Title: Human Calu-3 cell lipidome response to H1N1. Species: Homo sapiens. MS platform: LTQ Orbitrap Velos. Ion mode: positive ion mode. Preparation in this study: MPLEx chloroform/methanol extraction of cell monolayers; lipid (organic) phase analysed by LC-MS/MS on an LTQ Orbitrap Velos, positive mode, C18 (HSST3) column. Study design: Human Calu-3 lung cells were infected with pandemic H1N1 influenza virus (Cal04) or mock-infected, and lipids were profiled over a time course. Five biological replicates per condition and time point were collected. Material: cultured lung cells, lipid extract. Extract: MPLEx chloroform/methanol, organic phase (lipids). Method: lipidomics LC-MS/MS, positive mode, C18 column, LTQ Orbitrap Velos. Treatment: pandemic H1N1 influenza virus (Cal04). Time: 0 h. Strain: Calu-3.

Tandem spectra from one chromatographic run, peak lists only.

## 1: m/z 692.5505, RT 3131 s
184.0314 | 100.0 / 184.9940 | 27.1 / 186.0734 | 16.1 / 326.8019 | 2.5 / 351.3531 | 2.9 / 393.1837 | 2.3 / 451.4392 | 4.8 / 481.2780 | 2.3 / 482.5695 | 2.9 / 493.4343 | 3.2 / 510.5186 | 2.5 / 631.7734 | 2.8 / 648.7745 | 3.1 / 649.5591 | 6.0

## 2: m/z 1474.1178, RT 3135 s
690.6027 | 69.5 / 704.6255 | 9.5 / 716.6051 | 13.9 / 758.6644 | 9.1 / 784.6298 | 100.0 / 785.2859 | 2.7 / 798.6731 | 14.5 / 873.6849 | 3.9 / 967.7183 | 9.8 / 1415.1367 | 6.1

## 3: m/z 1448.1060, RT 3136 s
690.6116 | 85.7 / 704.6130 | 11.9 / 716.7040 | 3.8 / 732.7015 | 2.0 / 758.6179 | 100.0 / 772.6303 | 13.9 / 873.6462 | 4.8 / 941.6694 | 10.3 / 1389.1746 | 5.2

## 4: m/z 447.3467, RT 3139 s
99.0734 | 13.3 / 141.1031 | 81.4 / 149.0464 | 3.5 / 289.0929 | 100.0 / 307.1412 | 24.8 / 355.7908 | 3.4 / 387.2988 | 2.2 / 429.4811 | 2.9

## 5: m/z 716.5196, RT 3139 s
184.0117 | 100.0 / 295.1620 | 2.1 / 297.1759 | 6.5 / 554.8069 | 5.2 / 575.4613 | 9.1 / 655.3553 | 6.0 / 699.6449 | 2.1

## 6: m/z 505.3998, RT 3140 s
135.0916 | 3.1 / 149.1914 | 2.4 / 153.2006 | 1.5 / 230.2397 | 1.5 / 281.1027 | 22.4 / 352.2632 | 3.3 / 391.2253 | 6.8 / 401.1353 | 7.0 / 423.0655 | 6.1 / 446.4418 | 2.9 / 462.4759 | 11.4 / 487.3980 | 11.5 / 505.3983 | 100.0

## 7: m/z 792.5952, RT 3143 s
184.0114 | 94.0 / 184.9519 | 6.0 / 264.3248 | 3.1 / 605.9248 | 4.3 / 606.6342 | 3.0 / 607.6034 | 26.5 / 612.7727 | 6.1 / 630.6771 | 3.6 / 651.5790 | 100.0 / 694.6156 | 6.0 / 733.6665 | 2.6

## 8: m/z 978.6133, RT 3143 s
309.2827 | 17.6 / 354.4076 | 17.1 / 575.9198 | 17.4 / 615.3029 | 12.6 / 620.5566 | 12.7 / 712.4388 | 21.1 / 718.5137 | 100.0 / 784.5491 | 31.6 / 799.3074 | 15.3 / 879.5602 | 14.5 / 918.6676 | 17.7 / 920.7346 | 13.9 / 960.7646 | 41.3 / 963.3297 | 17.7

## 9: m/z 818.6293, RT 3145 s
184.0608 | 100.0 / 551.3817 | 3.3 / 556.4280 | 3.6 / 611.6935 | 4.4 / 635.5719 | 4.6 / 652.4372 | 2.8 / 677.6755 | 6.7 / 728.7888 | 3.2 / 731.9080 | 4.8 / 759.3867 | 41.3 / 763.6857 | 3.7 / 775.3141 | 4.1 / 790.3785 | 3.0 / 800.8156 | 8.4

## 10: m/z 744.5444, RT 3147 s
183.9637 | 55.7 / 185.0632 | 5.6 / 601.5734 | 11.1 / 602.5903 | 25.7 / 603.6060 | 100.0 / 684.5726 | 11.5 / 685.4233 | 7.8 / 701.5918 | 2.1

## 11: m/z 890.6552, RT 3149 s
298.9604 | 6.4 / 548.6127 | 9.9 / 549.2153 | 6.0 / 608.6315 | 7.9 / 630.7906 | 6.4 / 707.5524 | 16.8 / 744.7079 | 6.5 / 803.4885 | 7.1 / 808.5999 | 10.1 / 827.6156 | 5.9 / 830.5662 | 8.4 / 831.6031 | 100.0 / 835.4742 | 9.7 / 872.7395 | 87.9

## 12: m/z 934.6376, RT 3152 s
286.9937 | 28.9 / 476.8488 | 19.8 / 601.8378 | 19.3 / 619.4209 | 19.1 / 630.8234 | 26.6 / 670.6119 | 22.0 / 874.6791 | 21.3 / 875.7649 | 38.1 / 877.3929 | 23.6 / 878.6910 | 39.2 / 879.6339 | 100.0 / 911.6324 | 19.5 / 916.0321 | 17.8 / 916.8071 | 28.8

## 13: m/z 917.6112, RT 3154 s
470.6793 | 14.0 / 657.6919 | 100.0 / 675.7565 | 31.7 / 689.3596 | 18.2 / 730.7833 | 13.8 / 784.5765 | 14.1 / 851.4731 | 16.6 / 852.5597 | 13.4 / 857.8591 | 21.8 / 858.6613 | 37.3 / 859.4862 | 16.0 / 898.8571 | 26.3 / 899.7898 | 67.0 / 900.7178 | 38.0

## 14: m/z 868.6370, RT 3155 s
183.9831 | 100.0 / 262.1025 | 5.0 / 478.5081 | 15.9 / 490.3986 | 12.3 / 491.3895 | 6.2 / 505.4594 | 5.9 / 563.5339 | 10.3 / 564.7565 | 7.6 / 586.7166 | 9.8 / 612.3058 | 11.4 / 776.6499 | 5.9 / 808.5808 | 33.4 / 809.6555 | 9.2 / 850.7456 | 21.2

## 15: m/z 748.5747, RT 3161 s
184.0058 | 100.0 / 185.0111 | 24.0 / 186.0350 | 7.0 / 359.2721 | 2.8 / 364.2629 | 55.9 / 385.2688 | 24.0 / 388.2897 | 5.4 / 390.2568 | 13.2 / 563.5996 | 30.4 / 607.5458 | 3.3 / 730.5762 | 12.0

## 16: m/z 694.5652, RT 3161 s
124.9999 | 2.0 / 184.0731 | 100.0 / 185.0768 | 28.7 / 186.0775 | 12.1

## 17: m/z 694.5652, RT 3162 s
183.9960 | 100.0 / 184.9796 | 34.1 / 185.9904 | 14.6

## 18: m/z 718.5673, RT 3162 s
184.1611 | 100.0 / 185.0985 | 17.3 / 297.0723 | 7.2 / 298.1093 | 6.7 / 377.4568 | 7.7 / 379.0109 | 22.4 / 395.1956 | 6.3 / 504.5720 | 11.1 / 655.9706 | 6.3 / 674.6960 | 17.0 / 675.4946 | 9.3 / 683.2673 | 5.8 / 687.6416 | 5.2 / 712.3910 | 5.6

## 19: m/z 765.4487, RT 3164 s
345.2416 | 2.2 / 623.5759 | 16.1 / 624.5416 | 12.9 / 667.5071 | 100.0 / 705.4784 | 4.8 / 706.5493 | 4.3 / 721.5582 | 30.5 / 722.6146 | 24.3 / 747.9092 | 2.0

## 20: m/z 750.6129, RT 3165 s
184.0028 | 13.8 / 185.0730 | 5.1 / 186.0533 | 4.2 / 364.2625 | 84.3 / 365.2602 | 100.0 / 366.2671 | 51.8 / 385.2592 | 17.2 / 386.3052 | 41.4 / 387.2528 | 28.6 / 565.6953 | 6.6 / 609.5948 | 11.2 / 652.5396 | 5.1 / 731.8313 | 3.0 / 732.5962 | 39.3

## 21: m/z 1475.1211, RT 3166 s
690.6271 | 12.6 / 691.6149 | 13.3 / 692.6456 | 100.0 / 706.6565 | 10.3 / 716.5987 | 12.9 / 717.6544 | 11.6 / 758.6235 | 12.6 / 759.6287 | 15.7 / 784.6266 | 86.0 / 785.6274 | 24.3 / 786.5979 | 5.4 / 798.6760 | 18.2 / 967.7362 | 13.1 / 1417.1733 | 6.8

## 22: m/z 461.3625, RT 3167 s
267.2039 | 33.2 / 352.2977 | 53.2 / 405.2910 | 18.3 / 415.4570 | 33.0 / 425.3959 | 7.5 / 432.4095 | 26.7 / 443.4777 | 100.0 / 457.1200 | 17.5

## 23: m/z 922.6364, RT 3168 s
287.1005 | 39.8 / 341.2094 | 24.5 / 583.9561 | 33.3 / 728.7009 | 34.2 / 737.6934 | 54.5 / 739.9500 | 30.6 / 862.6925 | 100.0 / 863.7637 | 61.4 / 866.7405 | 31.3 / 892.9987 | 31.3 / 903.7618 | 23.0 / 904.9596 | 95.4 / 905.7662 | 22.5 / 914.1083 | 37.2

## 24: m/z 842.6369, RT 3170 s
184.0261 | 100.0 / 389.2906 | 28.7 / 454.1960 | 14.8 / 657.5552 | 98.8 / 701.6996 | 30.2 / 744.6047 | 30.3 / 755.8442 | 16.7 / 782.8512 | 39.1 / 783.6882 | 71.1 / 784.8214 | 20.4 / 799.7379 | 15.1 / 824.6836 | 73.6 / 825.7307 | 15.0 / 833.0981 | 20.6

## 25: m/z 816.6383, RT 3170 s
184.0223 | 100.0 / 464.4930 | 3.8 / 550.4792 | 19.2 / 718.6219 | 4.6 / 757.6354 | 13.6

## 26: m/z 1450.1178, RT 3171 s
690.5964 | 7.6 / 691.6107 | 11.3 / 692.6188 | 100.0 / 706.6639 | 11.9 / 716.5841 | 6.8 / 717.6917 | 5.2 / 732.6025 | 5.1 / 733.6018 | 4.6 / 758.6187 | 77.2 / 759.6006 | 13.9 / 760.5420 | 5.3 / 772.6322 | 16.6 / 941.7196 | 10.9 / 1391.2367 | 5.6

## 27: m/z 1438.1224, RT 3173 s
690.6401 | 6.5 / 691.6135 | 9.4 / 692.6177 | 100.0 / 705.6798 | 2.4 / 706.7184 | 12.1 / 746.6224 | 81.9 / 747.6848 | 8.6 / 748.6613 | 2.1 / 760.6375 | 18.3 / 875.7202 | 4.3 / 929.6746 | 11.6 / 1379.1122 | 6.1

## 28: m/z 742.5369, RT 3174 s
184.0022 | 100.0 / 185.1091 | 10.2 / 502.5657 | 11.7 / 549.4927 | 3.9 / 601.6553 | 44.0 / 682.5553 | 74.9 / 687.5029 | 8.8

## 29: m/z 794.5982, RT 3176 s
183.9981 | 100.0 / 185.0290 | 25.8 / 186.0147 | 9.4 / 611.6100 | 10.9 / 614.6860 | 2.4 / 653.6162 | 6.6 / 735.5679 | 65.2 / 794.6050 | 8.1

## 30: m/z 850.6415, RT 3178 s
184.0523 | 42.6 / 262.2350 | 24.6 / 566.3792 | 14.3 / 568.2722 | 16.2 / 651.7845 | 15.5 / 665.6128 | 99.8 / 666.6030 | 13.5 / 667.4883 | 37.4 / 709.5820 | 31.2 / 752.6975 | 96.8 / 754.5221 | 33.0 / 763.5378 | 37.8 / 768.5815 | 100.0 / 791.7074 | 62.6

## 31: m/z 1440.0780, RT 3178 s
692.6021 | 97.2 / 693.5614 | 100.0 / 694.6270 | 39.1 / 706.7248 | 7.0 / 707.6226 | 11.3 / 746.6338 | 60.6 / 747.6110 | 97.2 / 748.6721 | 28.8 / 760.7170 | 18.8 / 761.6771 | 13.7 / 876.7826 | 7.8 / 930.6613 | 7.8 / 931.7512 | 10.1 / 1381.2057 | 10.3

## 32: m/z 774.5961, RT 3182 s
184.0172 | 100.0 / 185.0578 | 29.9 / 186.1701 | 8.5 / 385.2841 | 12.4 / 390.3906 | 39.8 / 457.8285 | 2.0 / 512.4026 | 2.4 / 589.6567 | 3.3 / 650.6696 | 4.1 / 676.6831 | 4.6 / 731.6626 | 5.1 / 756.6678 | 12.1

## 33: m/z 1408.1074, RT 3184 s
690.5627 | 4.3 / 691.8227 | 6.6 / 692.6293 | 100.0 / 693.2916 | 2.4 / 706.6218 | 12.4 / 716.5865 | 76.3 / 717.5289 | 4.6 / 718.5839 | 3.3 / 730.6340 | 13.0 / 875.7388 | 5.9 / 899.6827 | 9.6 / 1349.2078 | 5.3

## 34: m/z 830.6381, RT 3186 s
184.0965 | 10.8 / 465.1180 | 2.4 / 521.4376 | 9.1 / 522.5501 | 2.6 / 533.5400 | 3.6 / 534.3663 | 12.0 / 535.2439 | 5.1 / 545.1827 | 3.7 / 548.2896 | 3.3 / 554.4590 | 2.6 / 623.6103 | 2.3 / 647.6207 | 26.9 / 771.5309 | 100.0 / 812.8210 | 4.4

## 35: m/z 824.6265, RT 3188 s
308.6920 | 27.4 / 512.3092 | 57.0 / 543.1412 | 36.8 / 603.5535 | 26.3 / 641.8850 | 31.3 / 646.5571 | 28.3 / 687.4952 | 22.7 / 693.5519 | 44.7 / 763.8538 | 38.2 / 764.6273 | 37.1 / 765.4889 | 54.3 / 781.6256 | 23.8 / 794.9398 | 100.0 / 806.5576 | 59.4

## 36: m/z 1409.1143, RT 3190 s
692.5968 | 100.0 / 693.5922 | 48.4 / 694.5992 | 12.1 / 706.5784 | 15.6 / 707.6011 | 5.3 / 716.5848 | 26.3 / 717.5972 | 34.2 / 718.6005 | 76.2 / 730.5937 | 5.9 / 731.6501 | 7.6 / 732.6278 | 9.9 / 875.7174 | 8.3 / 901.7013 | 7.6 / 1351.2028 | 6.2

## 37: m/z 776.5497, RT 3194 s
91.0542 | 5.0 / 93.0699 | 5.4 / 119.0853 | 3.9 / 184.0730 | 100.0 / 185.0766 | 18.1 / 186.0773 | 14.1 / 292.3010 | 6.4 / 293.3029 | 7.1 / 385.2734 | 21.3 / 386.2771 | 36.7 / 387.2792 | 27.6 / 390.2755 | 7.2 / 391.2794 | 8.7 / 392.2822 | 4.0

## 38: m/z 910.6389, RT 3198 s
572.3887 | 39.8 / 601.8920 | 22.6 / 628.3157 | 18.7 / 629.6200 | 29.9 / 645.5889 | 20.0 / 650.7062 | 19.4 / 654.8633 | 28.4 / 728.0173 | 18.7 / 730.7424 | 26.2 / 788.3596 | 21.1 / 850.7463 | 43.7 / 851.7573 | 29.0 / 892.7979 | 100.0 / 893.8861 | 17.4

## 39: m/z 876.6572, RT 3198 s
184.1127 | 16.1 / 588.3092 | 16.0 / 592.2120 | 21.2 / 605.7716 | 27.1 / 620.5410 | 18.5 / 662.6208 | 16.4 / 691.5942 | 40.1 / 692.6597 | 29.0 / 775.3679 | 18.7 / 789.6639 | 59.2 / 794.7573 | 100.0 / 817.8287 | 32.0 / 859.9822 | 18.4 / 867.3300 | 37.4

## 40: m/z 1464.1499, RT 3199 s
692.6078 | 100.0 / 706.7046 | 11.2 / 716.5587 | 10.3 / 717.6178 | 12.4 / 718.6004 | 60.3 / 732.5967 | 9.2 / 746.6227 | 48.8 / 747.6634 | 13.5 / 760.6292 | 10.1 / 772.6219 | 83.8 / 786.5945 | 14.4 / 929.7579 | 6.6 / 955.7777 | 10.1 / 1405.1544 | 10.2

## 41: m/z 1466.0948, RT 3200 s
692.5948 | 80.2 / 693.6121 | 100.0 / 694.6116 | 22.6 / 718.5617 | 60.7 / 719.6296 | 60.3 / 720.6838 | 18.6 / 746.6199 | 29.6 / 747.6448 | 40.4 / 760.6302 | 12.7 / 772.6500 | 53.8 / 773.6419 | 69.0 / 774.7076 | 22.9 / 787.7835 | 18.2 / 1406.2059 | 17.7

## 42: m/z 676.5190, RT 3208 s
377.3675 | 100.0 / 411.0164 | 37.0 / 441.0668 | 16.4 / 634.6562 | 83.0

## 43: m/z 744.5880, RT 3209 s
184.0378 | 100.0 / 184.9767 | 9.5 / 601.5320 | 2.4 / 602.5765 | 17.7 / 603.5698 | 17.0 / 684.5776 | 4.6

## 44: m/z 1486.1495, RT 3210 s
692.6319 | 31.4 / 693.6241 | 32.4 / 718.6453 | 100.0 / 719.6312 | 68.8 / 720.6501 | 10.6 / 732.6766 | 11.8 / 766.6602 | 42.0 / 767.6277 | 51.1 / 768.6437 | 59.8 / 781.6685 | 8.9 / 782.6412 | 10.5 / 792.6450 | 27.5 / 793.7155 | 38.8 / 794.6891 | 10.1

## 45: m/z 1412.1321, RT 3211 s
692.6688 | 78.6 / 693.6467 | 82.4 / 694.6501 | 23.3 / 706.6326 | 12.8 / 707.6363 | 12.7 / 718.6887 | 79.8 / 719.6660 | 100.0 / 720.6377 | 28.1 / 732.6790 | 11.2 / 733.6815 | 15.7 / 876.7461 | 9.2 / 901.7673 | 7.0 / 902.7900 | 9.2 / 1352.2748 | 7.6

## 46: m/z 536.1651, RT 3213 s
147.0655 | 3.0 / 149.0447 | 58.8 / 167.0551 | 13.8 / 221.0840 | 12.9 / 223.0634 | 10.6 / 225.0424 | 3.4 / 239.0947 | 6.2 / 281.0507 | 74.1 / 299.0612 | 100.0 / 326.9652 | 5.0 / 341.0174 | 10.4 / 344.9761 | 22.2 / 359.0279 | 15.6 / 415.0362 | 47.3

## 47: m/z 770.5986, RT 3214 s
183.9922 | 100.0 / 185.0173 | 24.2 / 186.0423 | 9.3 / 629.6066 | 7.7 / 672.6136 | 2.2 / 711.7484 | 5.7 / 727.5321 | 19.0

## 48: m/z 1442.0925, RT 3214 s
693.7075 | 19.7 / 694.6066 | 17.1 / 718.5662 | 100.0 / 719.6140 | 22.3 / 720.7717 | 30.0 / 721.6602 | 10.5 / 722.6948 | 15.6 / 734.5651 | 9.4 / 736.8974 | 10.6 / 742.6371 | 9.0 / 768.7010 | 22.4 / 1040.7006 | 11.9 / 1082.7938 | 20.3 / 1287.7975 | 8.8

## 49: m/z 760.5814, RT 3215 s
184.0564 | 100.0 / 185.1375 | 7.4 / 185.9733 | 5.1 / 299.1190 | 3.1 / 381.2321 | 5.7 / 391.8664 | 5.1 / 464.1988 | 8.3 / 482.3040 | 4.9 / 497.2076 | 2.2 / 498.4277 | 2.6 / 624.2219 | 3.2 / 741.7250 | 3.4

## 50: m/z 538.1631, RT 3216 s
149.0446 | 100.0 / 151.0413 | 29.1 / 167.0549 | 20.3 / 221.0840 | 17.7 / 281.0505 | 70.1 / 282.0511 | 33.5 / 283.0477 | 78.6 / 299.0610 | 87.0 / 300.0617 | 42.9 / 301.0584 | 97.3 / 343.0142 | 15.8 / 346.9733 | 35.3 / 361.0257 | 22.0 / 417.0338 | 87.4

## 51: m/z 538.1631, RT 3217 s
281.0441 | 8.7 / 282.0465 | 4.4 / 283.0598 | 10.5 / 504.2677 | 2.1 / 505.1603 | 38.5 / 520.5508 | 7.9 / 521.1804 | 100.0

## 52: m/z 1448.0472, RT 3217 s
364.2290 | 29.3 / 583.6226 | 15.5 / 690.5799 | 11.5 / 718.7007 | 100.0 / 719.4731 | 16.5 / 724.6476 | 92.6 / 730.6779 | 37.5 / 731.7523 | 30.7 / 732.7145 | 39.9 / 742.7863 | 24.3 / 744.6237 | 29.7 / 899.6250 | 15.6 / 900.7755 | 12.1 / 946.7722 | 26.2

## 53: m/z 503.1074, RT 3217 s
147.0656 | 5.7 / 149.0447 | 100.0 / 167.0551 | 20.4 / 221.0839 | 21.1 / 225.0429 | 2.2 / 239.0948 | 9.1 / 281.0507 | 56.9 / 299.0612 | 68.7 / 326.9655 | 10.5 / 341.0174 | 12.4 / 344.9761 | 44.8 / 359.0281 | 19.7 / 399.0018 | 2.1 / 415.0361 | 40.2

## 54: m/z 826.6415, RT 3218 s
184.0641 | 29.1 / 395.2471 | 20.4 / 451.3603 | 19.7 / 464.5103 | 26.0 / 490.4841 | 55.7 / 491.1885 | 17.2 / 613.8677 | 16.4 / 643.6343 | 22.4 / 725.5303 | 25.5 / 766.5730 | 49.5 / 767.6927 | 100.0 / 795.7009 | 24.8 / 808.6195 | 22.9 / 818.0737 | 41.5

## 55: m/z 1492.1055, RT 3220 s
627.6642 | 18.1 / 718.6132 | 100.0 / 719.6255 | 80.8 / 720.6243 | 28.4 / 732.6447 | 13.4 / 733.8918 | 18.3 / 758.6310 | 16.8 / 768.6462 | 23.8 / 772.6582 | 68.6 / 773.7029 | 56.4 / 774.6860 | 24.1 / 787.6510 | 15.2 / 956.7726 | 15.0 / 1432.2571 | 14.4

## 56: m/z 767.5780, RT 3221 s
184.1003 | 78.3 / 184.9900 | 3.8 / 411.3764 | 2.2 / 501.2939 | 3.4 / 527.4928 | 14.5 / 562.7014 | 5.1 / 584.7184 | 3.2 / 626.3950 | 2.3 / 669.5438 | 100.0 / 670.3783 | 2.8 / 706.6201 | 3.4 / 707.7083 | 5.0 / 708.6310 | 33.0 / 750.4741 | 5.6

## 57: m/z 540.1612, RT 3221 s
149.0447 | 74.9 / 151.0414 | 54.5 / 281.0509 | 23.1 / 283.0478 | 78.8 / 284.0485 | 28.1 / 285.0457 | 30.7 / 299.0611 | 23.1 / 300.0618 | 29.1 / 301.0587 | 100.0 / 302.0591 | 36.9 / 303.0562 | 40.4 / 346.9736 | 27.2 / 348.9718 | 25.5 / 419.0320 | 67.0

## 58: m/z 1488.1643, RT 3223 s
718.5712 | 71.4 / 719.6035 | 78.7 / 720.6418 | 17.9 / 732.6537 | 11.3 / 733.6609 | 10.3 / 744.7719 | 6.1 / 768.6301 | 78.7 / 769.6138 | 100.0 / 770.6265 | 23.3 / 782.6013 | 11.3 / 783.6194 | 16.2 / 951.6692 | 6.8 / 952.7279 | 8.8 / 1428.1610 | 8.1

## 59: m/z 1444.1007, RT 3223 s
611.3125 | 3.0 / 669.3760 | 6.4 / 718.7188 | 44.2 / 719.7386 | 100.0 / 720.8634 | 14.4 / 724.7566 | 2.9 / 745.9515 | 10.9 / 768.6202 | 6.1 / 770.6310 | 5.1 / 791.8293 | 11.6 / 866.6755 | 14.0 / 892.8909 | 3.8 / 1085.3898 | 19.6 / 1202.1198 | 5.8

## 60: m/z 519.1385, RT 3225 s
147.0661 | 5.1 / 149.0446 | 68.6 / 167.0548 | 16.3 / 221.0839 | 14.2 / 225.0415 | 5.9 / 239.0937 | 7.1 / 281.0506 | 91.5 / 299.0612 | 100.0 / 326.9645 | 11.2 / 341.0161 | 9.1 / 344.9757 | 43.5 / 359.0278 | 14.2 / 399.0015 | 5.4 / 415.0385 | 20.3

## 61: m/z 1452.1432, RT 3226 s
692.7253 | 6.8 / 717.7979 | 4.0 / 718.6339 | 100.0 / 719.6899 | 3.6 / 732.6150 | 13.2 / 734.6301 | 62.5 / 735.5948 | 3.4 / 748.5881 | 13.9 / 760.6199 | 5.3 / 901.7273 | 3.4 / 917.7089 | 7.5 / 1393.1205 | 5.0

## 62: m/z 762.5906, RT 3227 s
183.9721 | 100.0 / 184.9984 | 28.6 / 186.0368 | 11.1 / 719.4277 | 5.4

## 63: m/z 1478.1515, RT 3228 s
717.7917 | 3.2 / 718.6357 | 100.0 / 719.6534 | 3.2 / 732.6038 | 11.0 / 734.6313 | 11.3 / 735.7291 | 2.6 / 743.6759 | 2.6 / 744.6520 | 16.8 / 748.5675 | 2.8 / 760.6036 | 70.1 / 761.6993 | 3.3 / 774.6306 | 14.2 / 943.6556 | 9.2 / 1419.1573 | 6.1

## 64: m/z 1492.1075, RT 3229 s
732.7077 | 2.1 / 733.8954 | 5.5 / 734.6128 | 92.9 / 735.6185 | 2.7 / 748.7023 | 15.8 / 759.9604 | 5.1 / 760.6166 | 100.0 / 761.6312 | 3.6 / 774.7106 | 15.2 / 917.7323 | 4.6 / 943.7443 | 7.4 / 1435.2526 | 6.1

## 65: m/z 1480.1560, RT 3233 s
718.6185 | 77.1 / 719.6477 | 100.0 / 720.7114 | 31.0 / 732.6680 | 9.5 / 733.7809 | 14.3 / 734.7653 | 10.0 / 744.7205 | 9.8 / 745.6473 | 10.1 / 760.6266 | 60.8 / 761.6371 | 68.4 / 762.6542 | 17.5 / 774.7092 | 9.8 / 775.7234 | 14.5 / 944.7025 | 11.6

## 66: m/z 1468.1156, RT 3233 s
706.6796 | 11.1 / 707.7093 | 11.6 / 708.7465 | 2.5 / 720.6597 | 2.8 / 734.6001 | 100.0 / 735.5118 | 5.0 / 748.7041 | 15.9 / 760.6240 | 8.6 / 761.6446 | 7.9 / 762.6608 | 3.3 / 775.6063 | 3.3 / 917.7299 | 8.0 / 1409.1909 | 3.1

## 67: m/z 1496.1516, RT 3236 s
734.6914 | 87.7 / 735.6582 | 97.2 / 736.6678 | 19.8 / 748.6909 | 13.1 / 749.6718 | 14.5 / 760.6718 | 87.1 / 761.6501 | 100.0 / 762.6283 | 25.1 / 774.6787 | 12.6 / 775.6643 | 15.9 / 917.7419 | 5.2 / 918.7393 | 8.6 / 944.7010 | 7.6 / 1436.2562 | 8.3

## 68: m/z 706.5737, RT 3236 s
184.0527 | 100.0 / 186.1494 | 2.5 / 266.3178 | 87.3 / 268.2730 | 6.0 / 420.3359 | 6.7 / 561.6437 | 5.8 / 582.5654 | 2.1 / 583.5294 | 5.6 / 663.5793 | 6.0

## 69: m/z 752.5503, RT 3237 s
187.0946 | 55.5 / 284.0376 | 32.8 / 353.3099 | 22.7 / 387.2580 | 31.1 / 391.2695 | 57.4 / 396.2666 | 74.2 / 469.2014 | 32.0 / 512.4512 | 73.7 / 590.9648 | 35.7 / 626.4349 | 48.5 / 649.8246 | 83.2 / 732.4001 | 18.9 / 733.7791 | 98.9 / 734.6750 | 100.0

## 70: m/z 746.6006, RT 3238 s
183.9749 | 100.0 / 184.9452 | 22.7 / 185.9971 | 6.1 / 386.2807 | 4.6 / 605.6175 | 10.0 / 606.6708 | 2.1 / 623.4573 | 2.9 / 703.6045 | 33.4 / 704.4962 | 12.7

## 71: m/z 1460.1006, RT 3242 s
692.5994 | 39.8 / 693.6024 | 4.9 / 716.7671 | 41.3 / 717.7897 | 20.5 / 718.7488 | 100.0 / 742.7268 | 24.7 / 744.9745 | 39.2 / 768.8419 | 52.1 / 782.5616 | 12.0 / 853.9568 | 5.4 / 902.0917 | 9.2 / 989.0338 | 5.9 / 1276.7065 | 10.4 / 1316.7345 | 6.2

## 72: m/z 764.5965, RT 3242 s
124.9997 | 7.5 / 127.0039 | 2.8 / 184.0730 | 100.0 / 185.0767 | 43.2 / 186.0773 | 44.7 / 187.0810 | 9.8

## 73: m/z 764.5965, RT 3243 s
183.9898 | 100.0 / 185.0325 | 49.4 / 186.0852 | 46.1 / 187.0788 | 14.8 / 443.3437 | 2.6 / 481.4552 | 4.6 / 582.6002 | 3.0 / 627.6003 | 2.6 / 641.6874 | 4.1 / 666.5020 | 11.2 / 667.5674 | 21.3 / 705.5638 | 34.6 / 706.8418 | 7.0 / 721.6544 | 3.8

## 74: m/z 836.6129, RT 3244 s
184.0665 | 100.0 / 464.3391 | 13.6 / 556.1271 | 9.3 / 580.2732 | 10.5 / 651.7772 | 5.4 / 653.5392 | 5.6 / 657.3950 | 16.9 / 701.8550 | 16.4 / 836.6045 | 39.7

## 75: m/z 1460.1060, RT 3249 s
308.0100 | 8.6 / 692.6030 | 7.6 / 718.6695 | 100.0 / 719.5664 | 17.3 / 732.7656 | 12.4 / 744.1031 | 10.1 / 744.7361 | 63.8 / 745.6830 | 10.4 / 758.6940 | 17.2 / 769.6294 | 21.2 / 884.5436 | 41.2 / 885.7047 | 72.5 / 901.7910 | 13.9 / 1403.0176 | 13.1

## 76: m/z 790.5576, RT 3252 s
103.9624 | 3.5 / 146.9812 | 16.1 / 184.0729 | 100.0 / 185.0753 | 5.3 / 380.8575 | 3.5 / 460.3754 | 3.5 / 507.4591 | 3.8 / 516.8455 | 3.3 / 585.5267 | 6.0 / 605.5444 | 6.4 / 607.5042 | 23.7 / 612.4471 | 3.8 / 657.6620 | 3.5 / 731.4991 | 27.0

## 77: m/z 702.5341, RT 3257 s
95.0855 | 4.1 / 109.1010 | 4.4 / 184.0728 | 25.7 / 266.2851 | 3.6 / 267.2860 | 5.6 / 311.2578 | 4.6 / 312.2621 | 5.9 / 337.2735 | 58.0 / 338.2770 | 100.0 / 339.2796 | 64.5 / 340.2915 | 4.5 / 364.2608 | 12.0 / 365.2644 | 14.6 / 366.2679 | 12.4

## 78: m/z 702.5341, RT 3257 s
338.2426 | 12.3 / 361.2777 | 12.0 / 364.3087 | 57.9 / 365.3141 | 100.0 / 366.3011 | 45.8 / 375.2940 | 16.5 / 377.1998 | 8.2 / 390.1932 | 13.2 / 391.2583 | 18.9 / 407.7429 | 9.3 / 561.7946 | 10.1 / 566.3025 | 8.1 / 671.2842 | 8.8 / 684.6941 | 54.2

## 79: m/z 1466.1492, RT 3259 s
705.5824 | 24.7 / 706.6642 | 100.0 / 707.3517 | 4.8 / 718.7197 | 10.8 / 719.9615 | 5.6 / 720.8322 | 6.8 / 745.6910 | 6.7 / 760.6367 | 86.4 / 761.4923 | 8.4 / 762.6855 | 4.4 / 884.1127 | 6.9 / 943.8384 | 11.7 / 954.8142 | 4.4 / 1407.2366 | 12.7

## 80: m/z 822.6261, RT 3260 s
124.9998 | 6.8 / 184.0730 | 100.0 / 185.0767 | 20.0 / 186.0774 | 7.3 / 327.1739 | 5.0 / 507.1922 | 2.0 / 639.4396 | 11.5

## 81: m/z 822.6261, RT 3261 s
184.0027 | 2.8 / 185.0433 | 3.0 / 566.2860 | 4.5 / 639.4794 | 100.0 / 640.6091 | 7.2 / 751.5164 | 2.2 / 763.5055 | 31.5 / 764.6044 | 3.3 / 822.6311 | 18.6

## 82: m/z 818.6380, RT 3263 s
184.0929 | 100.0 / 311.2778 | 2.9 / 506.5302 | 5.1 / 613.6124 | 3.4 / 633.6632 | 2.1 / 635.6558 | 6.6 / 720.3383 | 6.7 / 758.6116 | 27.7 / 759.6772 | 65.5 / 775.5707 | 3.8 / 781.9723 | 4.2 / 800.3916 | 4.1

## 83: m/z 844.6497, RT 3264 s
184.0632 | 19.9 / 264.9222 | 8.5 / 309.1655 | 9.7 / 464.4336 | 17.5 / 490.4494 | 11.4 / 515.2275 | 4.9 / 520.6119 | 9.2 / 659.6713 | 15.2 / 784.6914 | 7.4 / 785.6887 | 100.0 / 786.2955 | 8.1 / 789.3616 | 7.2 / 798.8553 | 6.3 / 822.7839 | 13.7

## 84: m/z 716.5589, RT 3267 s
184.1812 | 22.9 / 194.9123 | 49.3 / 283.0485 | 20.8 / 399.4168 | 30.7 / 401.4318 | 19.3 / 476.3049 | 100.0 / 592.6429 | 64.7 / 593.6127 | 27.6 / 672.5369 | 65.3 / 673.4740 | 47.3 / 688.0631 | 7.8

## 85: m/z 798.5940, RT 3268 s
184.0356 | 17.3 / 185.0932 | 2.0 / 412.3306 | 2.9 / 518.3495 | 2.5 / 615.6974 | 2.8 / 657.6525 | 4.4 / 739.6854 | 100.0 / 755.6993 | 16.5 / 756.5267 | 2.6 / 780.6683 | 3.4

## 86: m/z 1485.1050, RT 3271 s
692.6428 | 17.0 / 718.6805 | 100.0 / 719.6787 | 9.0 / 732.5878 | 17.9 / 742.5830 | 10.8 / 744.7709 | 23.0 / 760.7203 | 7.7 / 764.8534 | 8.7 / 768.7108 | 98.1 / 770.3656 | 16.5 / 782.7341 | 11.1 / 784.7883 | 8.0 / 794.9209 | 16.8 / 951.8285 | 7.8

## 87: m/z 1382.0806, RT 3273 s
622.6250 | 37.1 / 673.2975 | 4.7 / 701.0565 | 22.4 / 701.8340 | 13.1 / 718.4794 | 6.0 / 760.6413 | 13.7 / 761.6104 | 7.6 / 772.9994 | 7.4 / 801.0458 | 100.0 / 843.8054 | 7.6 / 890.8073 | 4.1 / 1321.7496 | 3.8 / 1323.0894 | 4.1 / 1365.0962 | 12.5

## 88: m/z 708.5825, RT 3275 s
124.9996 | 2.4 / 146.9815 | 3.3 / 184.0730 | 100.0 / 185.0766 | 28.1 / 186.0773 | 12.3 / 266.2845 | 3.0 / 267.2877 | 2.5 / 292.2995 | 30.2

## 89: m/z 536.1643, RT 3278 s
147.0656 | 3.4 / 149.0447 | 65.9 / 167.0552 | 15.1 / 221.0841 | 14.0 / 223.0632 | 10.9 / 225.0426 | 6.0 / 239.0945 | 6.5 / 281.0506 | 76.5 / 299.0612 | 100.0 / 326.9651 | 8.0 / 341.0170 | 9.5 / 344.9761 | 30.6 / 359.0279 | 14.2 / 415.0360 | 30.7

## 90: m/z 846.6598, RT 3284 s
260.1932 | 10.1 / 264.1453 | 24.0 / 453.2538 | 12.7 / 465.1882 | 33.4 / 490.2429 | 17.9 / 502.9261 | 38.1 / 535.8235 | 16.3 / 576.3779 | 19.1 / 748.6073 | 100.0 / 752.5664 | 47.4 / 761.3059 | 12.1 / 786.6161 | 47.6 / 787.6481 | 22.1

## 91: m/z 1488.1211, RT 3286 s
603.5839 | 6.2 / 716.9910 | 8.5 / 718.6299 | 61.6 / 719.5892 | 27.8 / 720.6981 | 9.1 / 744.6244 | 100.0 / 745.7024 | 10.3 / 758.7395 | 15.2 / 768.8455 | 14.9 / 769.6891 | 28.8 / 770.7404 | 58.5 / 783.7139 | 10.8 / 794.7579 | 10.9 / 795.7655 | 7.0
